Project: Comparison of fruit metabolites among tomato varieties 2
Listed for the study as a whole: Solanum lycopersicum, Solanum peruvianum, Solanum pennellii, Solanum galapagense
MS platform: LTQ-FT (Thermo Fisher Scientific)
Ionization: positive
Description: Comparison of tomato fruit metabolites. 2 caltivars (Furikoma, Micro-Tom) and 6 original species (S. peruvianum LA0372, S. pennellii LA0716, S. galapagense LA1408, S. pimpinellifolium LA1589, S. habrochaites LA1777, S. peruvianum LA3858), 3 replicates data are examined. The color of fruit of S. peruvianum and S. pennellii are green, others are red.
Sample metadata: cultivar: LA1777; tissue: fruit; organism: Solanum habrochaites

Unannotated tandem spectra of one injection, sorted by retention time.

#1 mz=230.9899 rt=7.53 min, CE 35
(105.083, 20); (132.125, 55); (143.133, 34); (156.895, 19); (169.174, 32); (184.984, 19); (187.099, 100); (195.189, 17); (196.121, 30); (214.015, 30)

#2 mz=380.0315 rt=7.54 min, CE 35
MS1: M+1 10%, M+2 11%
(311.913, 100)

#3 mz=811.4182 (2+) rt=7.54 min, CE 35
(666.390, 16); (680.006, 18); (680.644, 37); (722.987, 13); (736.826, 100); (737.567, 24); (788.365, 16); (793.672, 10); (1164.481, 9); (1165.482, 18)

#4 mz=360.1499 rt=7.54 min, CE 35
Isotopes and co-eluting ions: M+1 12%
(127.105, 4); (163.131, 8); (180.140, 6); (198.140, 6); (289.220, 6); (307.005, 12); (324.365, 36); (324.989, 100); (342.239, 31); (342.906, 61)

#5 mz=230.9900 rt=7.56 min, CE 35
(125.169, 11); (132.118, 6); (147.825, 13); (159.137, 7); (171.067, 14); (185.083, 38); (187.089, 31); (189.143, 4); (203.010, 5); (213.166, 100)

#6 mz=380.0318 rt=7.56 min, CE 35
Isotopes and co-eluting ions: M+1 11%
(311.944, 100)

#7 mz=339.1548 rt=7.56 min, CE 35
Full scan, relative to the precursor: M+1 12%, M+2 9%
(160.112, 100); (177.145, 69); (322.088, 62)

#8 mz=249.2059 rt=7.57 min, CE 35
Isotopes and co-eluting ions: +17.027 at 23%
(101.128, 7); (115.064, 29); (117.151, 11); (173.009, 100); (174.983, 7); (230.963, 9)

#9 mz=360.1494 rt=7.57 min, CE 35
(144.957, 4); (180.172, 6); (198.118, 5); (276.848, 6); (288.715, 14); (306.882, 14); (324.177, 24); (324.892, 100); (342.147, 16); (342.884, 54)

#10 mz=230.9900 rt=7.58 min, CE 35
(67.043, 7); (171.000, 11); (185.177, 22); (198.229, 16); (199.231, 8); (213.068, 100); (214.194, 23)

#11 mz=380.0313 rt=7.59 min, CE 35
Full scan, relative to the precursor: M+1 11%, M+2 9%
(311.876, 100)

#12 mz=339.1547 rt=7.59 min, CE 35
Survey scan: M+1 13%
(160.098, 100); (177.085, 72); (322.179, 56)

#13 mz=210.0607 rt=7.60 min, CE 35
(174.960, 5); (192.938, 100)

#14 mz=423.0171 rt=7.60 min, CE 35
(231.014, 6); (297.164, 4); (317.002, 11); (327.064, 10); (342.814, 4); (360.961, 10); (405.096, 100)

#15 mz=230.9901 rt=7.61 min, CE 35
(131.117, 8); (147.072, 16); (158.834, 22); (171.207, 21); (186.916, 38); (189.006, 47); (199.184, 5); (203.138, 14); (213.123, 100)

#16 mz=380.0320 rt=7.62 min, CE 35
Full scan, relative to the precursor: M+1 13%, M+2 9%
(311.951, 100)

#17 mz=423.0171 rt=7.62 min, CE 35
(317.102, 6); (326.946, 8); (343.073, 5); (355.223, 4); (360.909, 8); (386.934, 6); (404.925, 100)

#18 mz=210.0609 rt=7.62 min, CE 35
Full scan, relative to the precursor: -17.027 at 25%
(174.956, 6); (193.029, 100)

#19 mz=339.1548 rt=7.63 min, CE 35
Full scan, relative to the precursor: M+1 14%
(160.112, 100); (177.089, 64); (322.124, 48)

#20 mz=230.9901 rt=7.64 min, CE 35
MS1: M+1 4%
(159.013, 17); (166.861, 20); (170.953, 24); (184.921, 7); (202.195, 26); (213.226, 100)

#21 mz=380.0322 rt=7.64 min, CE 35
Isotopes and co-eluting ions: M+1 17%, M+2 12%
(311.936, 100)

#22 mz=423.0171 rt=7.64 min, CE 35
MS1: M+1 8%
(231.061, 6); (261.139, 4); (316.806, 9); (327.122, 8); (342.958, 7); (361.043, 7); (386.993, 7); (404.988, 100)

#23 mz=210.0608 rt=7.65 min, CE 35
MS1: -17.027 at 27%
(175.036, 6); (192.905, 100)

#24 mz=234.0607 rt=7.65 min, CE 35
(119.973, 22); (169.149, 21); (170.218, 30); (188.098, 64); (190.089, 47); (199.195, 23); (206.078, 61); (216.078, 100); (216.933, 20); (225.975, 20)

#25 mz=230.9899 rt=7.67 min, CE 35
(115.125, 23); (116.170, 16); (118.123, 42); (157.226, 95); (175.262, 43); (185.209, 22); (187.257, 22); (203.360, 28); (212.360, 35); (213.282, 100)

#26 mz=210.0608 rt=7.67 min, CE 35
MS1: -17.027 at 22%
(175.069, 5); (192.919, 100)

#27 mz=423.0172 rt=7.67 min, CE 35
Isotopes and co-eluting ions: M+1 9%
(230.944, 3); (272.971, 4); (299.071, 4); (316.967, 3); (327.161, 10); (360.884, 6); (386.950, 5); (404.959, 100); (405.676, 5)

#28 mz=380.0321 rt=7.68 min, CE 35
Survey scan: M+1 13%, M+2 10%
(311.963, 100)

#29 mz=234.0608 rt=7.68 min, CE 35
(109.030, 26); (148.128, 47); (177.080, 19); (187.939, 81); (190.029, 48); (192.218, 32); (192.986, 20); (206.182, 42); (216.142, 100); (224.756, 18)

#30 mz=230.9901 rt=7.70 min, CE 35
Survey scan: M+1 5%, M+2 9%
(142.110, 15); (202.141, 23); (203.203, 90); (213.222, 100); (215.274, 35)

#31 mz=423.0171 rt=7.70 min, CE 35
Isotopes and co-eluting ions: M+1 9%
(299.209, 3); (317.061, 8); (360.883, 10); (379.091, 3); (386.957, 10); (405.008, 100)

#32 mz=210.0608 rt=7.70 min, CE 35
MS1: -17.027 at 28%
(175.062, 6); (192.917, 100)

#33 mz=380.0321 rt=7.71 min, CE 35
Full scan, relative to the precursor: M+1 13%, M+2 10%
(311.956, 100)

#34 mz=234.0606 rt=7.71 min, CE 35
(109.081, 15); (124.155, 11); (159.125, 26); (172.108, 13); (188.224, 85); (192.221, 24); (205.955, 92); (207.159, 11); (216.080, 100); (216.996, 30)

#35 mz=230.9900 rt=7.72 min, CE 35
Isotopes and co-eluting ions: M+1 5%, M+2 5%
(140.539, 43); (145.436, 18); (156.897, 17); (173.363, 8); (199.132, 15); (213.169, 100)

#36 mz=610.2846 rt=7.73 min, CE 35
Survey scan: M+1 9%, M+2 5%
(195.132, 19); (366.198, 16); (369.199, 14); (397.247, 43); (398.258, 96); (436.226, 10); (437.249, 14); (448.256, 50); (449.233, 100); (578.254, 36)

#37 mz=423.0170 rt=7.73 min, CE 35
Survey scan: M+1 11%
(194.884, 3); (230.803, 5); (299.261, 3); (316.893, 6); (327.033, 7); (343.021, 3); (361.025, 9); (387.048, 3); (404.947, 100)

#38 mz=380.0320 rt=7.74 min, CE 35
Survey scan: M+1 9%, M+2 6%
(311.931, 100)

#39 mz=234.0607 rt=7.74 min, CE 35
(107.087, 21); (118.854, 12); (127.918, 10); (160.153, 8); (178.133, 10); (186.950, 10); (188.132, 45); (189.990, 11); (206.129, 45); (216.159, 100)

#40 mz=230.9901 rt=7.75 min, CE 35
(120.968, 24); (155.884, 21); (171.066, 42); (187.071, 31); (195.874, 22); (203.219, 30); (213.140, 100)

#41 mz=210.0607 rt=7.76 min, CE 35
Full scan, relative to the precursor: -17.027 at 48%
(175.033, 6); (192.948, 100)

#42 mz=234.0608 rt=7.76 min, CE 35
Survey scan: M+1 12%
(161.951, 15); (171.208, 20); (188.149, 20); (189.124, 14); (189.951, 54); (192.081, 20); (206.039, 62); (215.252, 22); (216.156, 100); (216.966, 32)

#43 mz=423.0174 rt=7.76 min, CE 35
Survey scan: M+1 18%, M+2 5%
(260.120, 6); (289.240, 5); (316.882, 15); (327.015, 8); (343.023, 3); (358.807, 4); (360.968, 8); (379.295, 3); (387.062, 8); (404.985, 100)

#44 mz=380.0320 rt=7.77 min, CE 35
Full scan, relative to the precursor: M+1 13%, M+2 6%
(311.931, 100)

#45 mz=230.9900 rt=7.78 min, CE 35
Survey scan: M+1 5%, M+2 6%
(145.094, 3); (169.005, 8); (170.989, 3); (175.093, 12); (183.963, 4); (189.218, 11); (213.186, 100)

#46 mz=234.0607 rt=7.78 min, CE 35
(109.150, 12); (160.130, 12); (181.076, 15); (187.196, 10); (188.229, 30); (191.171, 11); (192.192, 37); (206.109, 50); (216.116, 100); (217.136, 26)

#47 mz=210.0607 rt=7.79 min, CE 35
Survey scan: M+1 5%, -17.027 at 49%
(175.079, 5); (192.935, 100)

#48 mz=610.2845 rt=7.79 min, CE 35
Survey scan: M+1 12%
(195.045, 11); (196.089, 7); (366.294, 13); (369.265, 8); (397.230, 38); (398.220, 100); (437.179, 10); (448.165, 40); (449.206, 99); (578.304, 43)

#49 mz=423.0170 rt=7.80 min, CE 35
(230.954, 9); (243.135, 3); (298.935, 13); (316.896, 12); (327.126, 28); (354.952, 5); (361.030, 10); (405.094, 100); (414.315, 5)

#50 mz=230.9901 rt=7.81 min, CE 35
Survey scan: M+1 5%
(106.966, 9); (127.088, 13); (148.118, 42); (211.891, 22); (213.062, 100)

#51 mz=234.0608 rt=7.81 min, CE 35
(137.050, 22); (151.159, 23); (154.185, 18); (187.099, 34); (188.205, 21); (190.085, 48); (198.181, 16); (206.226, 100); (216.074, 80); (217.089, 28)

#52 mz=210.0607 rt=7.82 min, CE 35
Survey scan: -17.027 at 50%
(175.032, 6); (192.929, 100)

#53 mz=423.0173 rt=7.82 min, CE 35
(231.058, 5); (242.986, 5); (249.123, 3); (316.879, 7); (318.898, 4); (342.790, 5); (361.286, 8); (386.938, 3); (405.053, 100)

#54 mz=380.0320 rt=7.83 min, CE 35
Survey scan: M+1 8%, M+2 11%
(311.896, 100)

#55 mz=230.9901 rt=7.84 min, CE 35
(146.187, 28); (187.233, 25); (189.178, 7); (202.997, 20); (213.172, 100); (215.096, 31); (217.204, 12)

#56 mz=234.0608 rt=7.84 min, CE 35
(95.086, 9); (105.116, 7); (114.035, 10); (148.146, 10); (170.156, 8); (171.794, 7); (177.041, 10); (188.212, 30); (205.953, 17); (216.198, 100)

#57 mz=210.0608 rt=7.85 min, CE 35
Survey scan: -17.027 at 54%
(174.964, 6); (193.029, 100)

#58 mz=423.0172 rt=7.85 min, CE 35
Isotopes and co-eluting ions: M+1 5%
(317.057, 4); (327.086, 18); (361.072, 5); (386.815, 5); (388.400, 4); (405.063, 100)

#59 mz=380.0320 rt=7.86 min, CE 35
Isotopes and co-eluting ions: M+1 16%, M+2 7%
(311.948, 100)

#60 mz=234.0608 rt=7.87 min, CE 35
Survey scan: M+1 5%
(149.141, 14); (170.184, 6); (175.134, 13); (190.052, 28); (192.006, 10); (198.172, 9); (206.205, 29); (207.021, 14); (215.214, 6); (216.186, 100)

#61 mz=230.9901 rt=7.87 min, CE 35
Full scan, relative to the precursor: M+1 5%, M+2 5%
(132.016, 25); (185.111, 17); (187.095, 100); (189.138, 10)

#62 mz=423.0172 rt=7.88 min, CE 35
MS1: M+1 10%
(231.064, 4); (286.875, 3); (317.046, 7); (319.082, 4); (327.225, 10); (342.925, 9); (361.065, 6); (405.022, 100)

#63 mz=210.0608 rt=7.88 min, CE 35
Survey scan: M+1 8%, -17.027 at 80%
(174.965, 6); (192.945, 100)

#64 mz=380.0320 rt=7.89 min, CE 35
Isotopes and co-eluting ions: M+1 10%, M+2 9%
(311.962, 100)

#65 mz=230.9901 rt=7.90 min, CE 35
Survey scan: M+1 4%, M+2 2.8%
(110.941, 25); (116.009, 32); (145.163, 50); (173.071, 10); (187.118, 100); (189.200, 53); (198.997, 28); (203.202, 28); (213.069, 23)

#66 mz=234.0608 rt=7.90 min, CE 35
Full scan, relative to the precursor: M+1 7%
(106.044, 10); (110.139, 9); (148.184, 14); (176.000, 11); (189.845, 10); (192.192, 15); (196.792, 12); (198.054, 8); (206.186, 37); (216.063, 100)

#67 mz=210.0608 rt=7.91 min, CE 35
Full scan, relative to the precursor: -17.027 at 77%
(175.060, 6); (192.978, 100)

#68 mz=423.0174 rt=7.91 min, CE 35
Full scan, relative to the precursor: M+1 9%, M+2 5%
(316.978, 4); (327.139, 3); (343.081, 7); (361.084, 9); (404.966, 100); (405.760, 5)

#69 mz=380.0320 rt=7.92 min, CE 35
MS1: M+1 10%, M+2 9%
(311.937, 100)

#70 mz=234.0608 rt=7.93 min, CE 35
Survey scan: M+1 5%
(171.922, 6); (178.182, 6); (187.220, 20); (188.113, 21); (190.006, 16); (191.964, 7); (199.084, 6); (206.024, 40); (216.130, 100); (219.270, 6)

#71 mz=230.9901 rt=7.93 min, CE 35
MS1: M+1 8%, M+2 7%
(129.061, 33); (149.120, 69); (159.066, 63); (187.062, 100); (189.039, 39); (203.005, 67); (213.171, 92)

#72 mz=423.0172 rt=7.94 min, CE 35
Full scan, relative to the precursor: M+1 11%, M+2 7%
(231.036, 8); (236.912, 3); (317.141, 5); (318.937, 7); (327.053, 3); (342.870, 5); (377.274, 7); (386.892, 10); (387.794, 5); (405.001, 100)

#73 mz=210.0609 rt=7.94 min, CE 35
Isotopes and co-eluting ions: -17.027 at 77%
(174.920, 5); (192.966, 100)

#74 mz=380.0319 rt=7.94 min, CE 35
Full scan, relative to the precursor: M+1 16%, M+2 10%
(311.955, 100)

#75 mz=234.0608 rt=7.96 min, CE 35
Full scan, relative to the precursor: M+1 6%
(80.988, 21); (128.133, 51); (138.167, 29); (146.151, 21); (188.230, 76); (190.052, 33); (192.146, 72); (198.213, 28); (206.037, 100); (216.186, 54)

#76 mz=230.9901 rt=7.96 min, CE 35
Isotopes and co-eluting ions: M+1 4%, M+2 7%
(133.088, 21); (137.084, 35); (171.215, 29); (184.232, 89); (212.983, 100); (217.161, 60)

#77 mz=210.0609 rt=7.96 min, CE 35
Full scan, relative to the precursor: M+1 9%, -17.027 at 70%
(174.964, 6); (192.917, 100)

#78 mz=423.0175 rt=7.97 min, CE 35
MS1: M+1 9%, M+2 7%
(327.071, 17); (343.072, 10); (361.006, 11); (386.805, 5); (405.024, 100)

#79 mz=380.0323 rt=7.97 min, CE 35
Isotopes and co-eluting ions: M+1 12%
(311.974, 100)

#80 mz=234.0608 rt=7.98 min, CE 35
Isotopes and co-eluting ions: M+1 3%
(99.984, 35); (147.032, 33); (163.131, 30); (178.207, 31); (188.054, 74); (190.107, 89); (206.161, 71); (215.231, 59); (216.200, 100); (217.094, 54)

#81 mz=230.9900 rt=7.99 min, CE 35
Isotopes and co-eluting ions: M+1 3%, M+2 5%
(142.881, 51); (169.016, 26); (170.216, 100); (188.821, 57); (199.162, 46); (211.983, 26); (217.117, 64)

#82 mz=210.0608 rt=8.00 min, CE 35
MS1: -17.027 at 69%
(175.050, 6); (193.023, 100)

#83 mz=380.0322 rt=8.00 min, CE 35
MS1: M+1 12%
(311.948, 100)

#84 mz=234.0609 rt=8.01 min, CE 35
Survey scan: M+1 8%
(143.147, 9); (155.973, 13); (163.197, 13); (189.878, 30); (192.159, 22); (193.040, 11); (206.146, 44); (215.095, 39); (216.104, 100); (225.183, 7)

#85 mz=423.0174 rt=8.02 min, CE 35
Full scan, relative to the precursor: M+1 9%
(231.080, 9); (243.123, 6); (249.236, 3); (317.064, 8); (334.961, 3); (360.855, 7); (366.166, 4); (405.009, 100)

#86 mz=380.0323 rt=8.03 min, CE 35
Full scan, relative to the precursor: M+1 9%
(311.939, 100)

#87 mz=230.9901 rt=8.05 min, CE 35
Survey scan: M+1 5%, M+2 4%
(87.042, 10); (129.082, 26); (145.132, 29); (160.176, 16); (172.924, 15); (175.207, 22); (198.964, 38); (211.897, 22); (213.175, 100); (213.889, 41)

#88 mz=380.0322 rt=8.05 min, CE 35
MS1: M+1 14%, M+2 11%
(311.927, 100)

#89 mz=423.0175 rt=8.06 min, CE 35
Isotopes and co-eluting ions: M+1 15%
(231.213, 8); (249.064, 3); (252.288, 3); (299.082, 3); (316.975, 5); (361.036, 7); (387.141, 5); (404.854, 100)

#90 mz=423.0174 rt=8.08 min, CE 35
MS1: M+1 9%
(231.009, 6); (299.114, 9); (319.043, 6); (326.929, 8); (335.267, 6); (354.335, 5); (360.835, 6); (405.026, 100)

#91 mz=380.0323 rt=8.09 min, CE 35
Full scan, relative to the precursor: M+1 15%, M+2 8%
(311.954, 100)

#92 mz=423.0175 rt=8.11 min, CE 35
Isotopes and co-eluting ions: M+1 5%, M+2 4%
(230.981, 7); (298.913, 4); (361.099, 11); (387.184, 4); (390.782, 4); (405.031, 100)

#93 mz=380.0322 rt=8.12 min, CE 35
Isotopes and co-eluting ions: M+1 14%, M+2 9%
(311.928, 100)

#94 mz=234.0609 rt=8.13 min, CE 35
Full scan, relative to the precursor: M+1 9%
(128.132, 12); (138.147, 11); (148.179, 15); (170.134, 22); (188.090, 47); (190.043, 15); (192.165, 27); (205.898, 27); (216.131, 100); (216.995, 27)

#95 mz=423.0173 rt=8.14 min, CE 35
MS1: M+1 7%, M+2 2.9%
(249.267, 5); (316.808, 7); (327.188, 4); (361.251, 4); (404.991, 100)

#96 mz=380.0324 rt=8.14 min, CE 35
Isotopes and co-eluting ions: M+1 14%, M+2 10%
(311.955, 100)

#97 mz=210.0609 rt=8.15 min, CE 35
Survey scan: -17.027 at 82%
(175.019, 6); (192.928, 100)

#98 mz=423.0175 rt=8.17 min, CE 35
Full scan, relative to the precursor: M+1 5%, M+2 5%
(231.006, 4); (316.960, 11); (327.231, 8); (343.260, 3); (361.101, 10); (401.014, 5); (405.034, 100)

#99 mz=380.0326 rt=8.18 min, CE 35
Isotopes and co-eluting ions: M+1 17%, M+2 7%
(311.954, 100)

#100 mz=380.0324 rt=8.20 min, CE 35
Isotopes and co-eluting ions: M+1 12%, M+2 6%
(311.965, 100)
